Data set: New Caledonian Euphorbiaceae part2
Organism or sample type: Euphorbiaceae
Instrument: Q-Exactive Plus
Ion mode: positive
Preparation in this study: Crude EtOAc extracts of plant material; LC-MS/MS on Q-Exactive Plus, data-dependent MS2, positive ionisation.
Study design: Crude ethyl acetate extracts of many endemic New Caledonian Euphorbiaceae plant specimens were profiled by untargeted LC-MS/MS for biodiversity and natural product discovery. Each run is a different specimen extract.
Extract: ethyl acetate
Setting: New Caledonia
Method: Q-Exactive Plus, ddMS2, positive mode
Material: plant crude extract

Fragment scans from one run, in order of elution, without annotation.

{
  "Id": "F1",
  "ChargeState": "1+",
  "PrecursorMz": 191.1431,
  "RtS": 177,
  "MZ": [61.0113,67.0546,71.0496,81.0702,85.0651,93.0702,95.0493,95.0858,97.0650,105.0702,105.9628,107.0857,109.1013,119.0853,121.0648,121.1013,123.0804,131.0855,133.1012,135.0802,145.1012,146.9453,147.1166,149.0953,149.1326,150.9511,173.1323,191.1428],
  "int": [191,92,217,92,123,127,110,155,102,226,147,584,596,120,128,484,157,329,293,337,142,105,243,96,192,171,479,999]
}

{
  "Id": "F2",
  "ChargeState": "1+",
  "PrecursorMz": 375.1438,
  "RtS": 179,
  "MZ": [53.0393,81.0339,95.0494,105.0703,107.0857,111.0440,114.0912,119.0859,121.0651,131.0858,133.1011,135.0803,143.0854,145.1010,147.0800,159.0804,161.0962,163.1118,173.0960,183.1161,189.0911,191.1065,199.1107,207.1022,235.0950,263.0911,296.9529,311.1265],
  "int": [31,999,255,39,108,46,31,37,33,28,34,108,74,213,39,39,72,124,97,38,42,36,28,35,42,195,31,27]
}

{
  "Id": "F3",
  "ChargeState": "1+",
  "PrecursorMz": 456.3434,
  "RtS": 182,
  "MZ": [64.9324,64.9361,96.0809,114.0914,132.1019,209.1647,211.1806,227.1750,228.1590,229.1624,245.1853,340.2587,341.2428,358.2692],
  "int": [26,63,25,999,29,30,20,80,274,24,102,24,70,29]
}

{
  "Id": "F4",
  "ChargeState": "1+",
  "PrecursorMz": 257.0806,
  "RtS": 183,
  "MZ": [64.0810,64.0846,91.0543,101.9498,119.9606,131.0491,134.9561,150.9508,152.9665,153.0180,171.0283,173.0602,178.9078,178.9451,179.9632,196.9188,196.9563,197.9738,234.9512,234.9872,257.0804],
  "int": [34,178,21,102,54,529,141,131,27,999,95,51,22,98,65,27,57,155,93,22,573]
}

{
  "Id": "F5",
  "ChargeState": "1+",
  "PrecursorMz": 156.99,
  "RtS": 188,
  "MZ": [53.9398,61.0113,63.0027,72.9375,74.9380,78.9975,88.9528,92.9485,97.0079,106.9922,110.0716,113.9639,114.9657,115.9642,116.0053,125.0025,126.9555,133.9501,133.9745,144.9658],
  "int": [74,69,24,27,220,166,21,71,324,846,44,34,25,648,67,999,92,40,131,32]
}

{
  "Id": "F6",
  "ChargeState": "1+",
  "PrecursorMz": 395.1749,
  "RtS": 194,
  "MZ": [96.0809,98.0967,99.1000,182.1538,294.0886,311.1168,312.1194,395.1735],
  "int": [28,999,23,159,22,542,36,24]
}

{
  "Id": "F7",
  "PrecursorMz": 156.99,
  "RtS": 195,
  "MZ": [53.9397,61.0112,72.9375,74.9380,78.9974,92.9484,97.0078,106.9921,110.0716,113.9636,114.9661,115.9641,116.0053,116.9722,125.0024,126.9554,133.9501,133.9744,144.9659],
  "int": [61,56,34,241,159,84,333,867,33,41,31,795,67,20,999,95,59,134,31]
}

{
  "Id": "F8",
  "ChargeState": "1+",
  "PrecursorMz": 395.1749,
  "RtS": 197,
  "MZ": [98.0967,99.1001,182.1538,294.0898,311.1168,312.1177,395.1743],
  "int": [999,27,150,21,553,39,26]
}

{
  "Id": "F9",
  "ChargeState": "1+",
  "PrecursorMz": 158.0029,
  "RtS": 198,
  "MZ": [55.9351,72.9376,74.9380,78.9975,88.9687,90.9480,97.0079,106.9922,107.9505,114.9716,115.9641,116.0052,117.9595,125.0025,128.9507,135.9452,146.9611,153.9558,158.0024],
  "int": [198,29,43,204,29,38,297,989,39,25,115,28,45,999,230,112,60,31,20]
}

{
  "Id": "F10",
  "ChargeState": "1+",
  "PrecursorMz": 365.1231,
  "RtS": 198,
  "MZ": [67.0547,85.0652,203.0337,233.0439,248.0311,263.0545,264.0591],
  "int": [45,74,45,208,549,999,38]
}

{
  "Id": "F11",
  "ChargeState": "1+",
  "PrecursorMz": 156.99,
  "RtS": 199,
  "MZ": [53.9398,61.0113,72.9376,74.9380,78.9975,92.9485,97.0079,106.9922,110.0715,113.9639,114.9657,115.9642,116.0053,116.9721,125.0025,126.9554,130.0076,133.9505,133.9746,144.9658,151.9603],
  "int": [63,52,39,227,157,75,330,851,33,33,23,762,42,21,999,90,23,37,130,22,20]
}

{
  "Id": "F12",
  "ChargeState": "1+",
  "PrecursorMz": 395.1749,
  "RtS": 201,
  "MZ": [57.0705,96.0808,98.0967,182.1539,311.1165,312.1182,395.1727],
  "int": [28,30,999,157,532,34,34]
}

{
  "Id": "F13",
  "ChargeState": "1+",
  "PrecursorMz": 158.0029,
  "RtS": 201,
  "MZ": [55.9351,72.9377,74.9380,78.9975,88.9688,90.9481,97.0079,106.9922,107.9506,114.9717,115.9642,116.0055,117.9596,125.0025,128.9507,130.0078,135.9452,146.9611,153.9557,158.0025],
  "int": [202,36,43,190,30,40,311,999,39,32,112,27,45,982,221,20,118,62,37,20]
}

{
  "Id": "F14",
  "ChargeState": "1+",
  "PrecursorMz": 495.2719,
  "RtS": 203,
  "MZ": [64.9180,77.0241,114.0921,319.9453,472.1126,495.2719],
  "int": [318,44,41,41,48,999]
}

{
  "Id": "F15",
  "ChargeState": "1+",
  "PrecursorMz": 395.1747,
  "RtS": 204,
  "MZ": [98.0967,182.1534,311.1168,312.1198],
  "int": [999,149,482,40]
}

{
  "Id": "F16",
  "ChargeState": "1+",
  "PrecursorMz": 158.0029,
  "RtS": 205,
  "MZ": [55.9350,72.9376,74.9380,78.9975,88.9688,90.9481,97.0078,106.9921,107.9506,114.9717,115.9641,116.0051,117.9595,125.0025,128.9507,130.0080,135.9452,146.9611,153.9557,158.0026],
  "int": [183,32,51,201,24,44,300,987,41,21,129,26,51,999,223,21,116,71,34,24]
}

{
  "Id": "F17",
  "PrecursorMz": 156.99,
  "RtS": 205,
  "MZ": [53.9398,61.0113,72.9376,74.9381,78.9975,92.9484,97.0079,106.9922,110.0715,113.9639,114.9670,115.9642,116.0053,125.0025,126.9556,130.0078,133.9500,133.9745,142.0775,144.9658,151.9604],
  "int": [60,49,44,256,180,70,319,907,37,39,27,848,46,999,93,21,41,136,22,29,23]
}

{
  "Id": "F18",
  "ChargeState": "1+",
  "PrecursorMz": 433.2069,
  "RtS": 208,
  "MZ": [55.0549,73.0289,83.0496,83.0861,101.0602,111.0443,113.0597,127.0755,129.0547,155.0701,156.0734,173.0807,217.1071],
  "int": [67,22,101,23,27,215,22,65,34,999,38,198,81]
}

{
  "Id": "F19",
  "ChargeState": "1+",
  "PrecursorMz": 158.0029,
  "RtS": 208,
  "MZ": [55.9351,63.9484,72.9377,74.9381,78.9975,88.9689,90.9480,97.0079,106.9922,107.9507,114.9717,115.9642,117.9348,117.9596,125.0026,128.9508,135.9453,146.9612,153.9557,158.0027],
  "int": [185,30,32,47,203,27,36,308,999,31,28,124,21,49,967,213,107,64,33,23]
}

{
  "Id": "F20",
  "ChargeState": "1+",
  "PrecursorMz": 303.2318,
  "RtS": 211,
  "MZ": [55.0548,73.0652,81.0702,83.0497,93.0701,95.0857,105.0700,107.0856,109.0651,109.1013,119.0855,121.1011,131.0847,133.1014,135.1168,137.0958,145.1012,147.1162,157.1011,159.1165,169.1007,181.1222,187.1478,199.1483,201.1637,208.8825,213.1649,226.8943],
  "int": [90,241,332,446,294,295,290,610,757,284,999,233,102,150,141,108,432,88,225,387,123,714,347,145,816,121,91,129]
}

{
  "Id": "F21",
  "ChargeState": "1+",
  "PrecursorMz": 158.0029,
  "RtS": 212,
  "MZ": [55.9351,72.9376,74.9381,78.9975,88.9687,90.9481,97.0079,106.9922,107.9507,115.9642,116.0054,117.9596,125.0025,128.9508,135.9453,146.9612,153.9558,158.0028],
  "int": [182,29,46,201,24,35,292,999,39,107,23,47,918,209,96,53,34,21]
}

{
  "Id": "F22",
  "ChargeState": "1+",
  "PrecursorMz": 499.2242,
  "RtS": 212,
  "MZ": [68.9866,134.0599,159.1170,176.0706,188.0699,200.0704,201.0735,228.1021,230.1166,240.1017,242.1174,252.1019,253.1047,254.1165,258.1122,266.1172,306.1485,427.1641],
  "int": [20,20,31,160,310,999,89,39,41,188,89,683,42,148,364,26,117,141]
}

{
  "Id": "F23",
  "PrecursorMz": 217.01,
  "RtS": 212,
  "MZ": [61.0113,79.0217,139.0004,155.0706,157.0109,174.9848,199.0036],
  "int": [138,42,51,33,999,51,31]
}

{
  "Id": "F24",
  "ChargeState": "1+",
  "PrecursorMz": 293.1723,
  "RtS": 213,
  "MZ": [54.9923,56.9989,233.1511,250.9383,293.1718],
  "int": [27,36,633,40,999]
}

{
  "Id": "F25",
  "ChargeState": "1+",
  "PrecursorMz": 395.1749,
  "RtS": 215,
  "MZ": [98.0967,182.1537,311.1168,312.1198,395.1740],
  "int": [999,152,578,22,37]
}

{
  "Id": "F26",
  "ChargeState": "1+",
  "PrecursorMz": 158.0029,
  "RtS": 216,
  "MZ": [55.9351,63.0027,72.9377,74.9380,78.9975,88.9688,90.9481,97.0079,106.9922,107.9505,114.9716,115.9642,117.9596,125.0025,128.9507,130.0076,135.9452,146.9612,153.9556],
  "int": [172,21,33,48,214,32,46,291,999,36,28,113,46,951,195,22,101,50,32]
}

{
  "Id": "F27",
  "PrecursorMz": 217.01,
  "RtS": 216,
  "MZ": [61.0113,79.0217,139.0003,155.0702,157.0108,159.1167,174.9850,202.0254],
  "int": [156,46,63,34,999,20,56,77]
}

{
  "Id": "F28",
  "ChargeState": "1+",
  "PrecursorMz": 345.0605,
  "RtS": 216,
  "MZ": [65.0469,89.9049,185.8389,225.0977,285.0380,301.0343,313.0335,314.0393,315.0138,329.0276,330.0362,331.0388,345.0599],
  "int": [128,26,24,31,58,33,999,104,121,47,839,47,738]
}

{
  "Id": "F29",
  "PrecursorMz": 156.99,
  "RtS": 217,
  "MZ": [53.9398,61.0113,63.0028,72.9376,74.9380,78.9975,92.9485,97.0079,106.9922,110.0714,113.9640,114.9661,115.9642,116.0052,125.0026,126.9554,133.9500,133.9745,144.9657,148.0183],
  "int": [61,39,20,47,254,182,74,314,890,42,36,32,842,38,999,80,40,171,26,20]
}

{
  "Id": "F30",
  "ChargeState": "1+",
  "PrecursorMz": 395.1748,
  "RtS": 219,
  "MZ": [64.9344,98.0967,182.1538,311.1166],
  "int": [68,999,147,490]
}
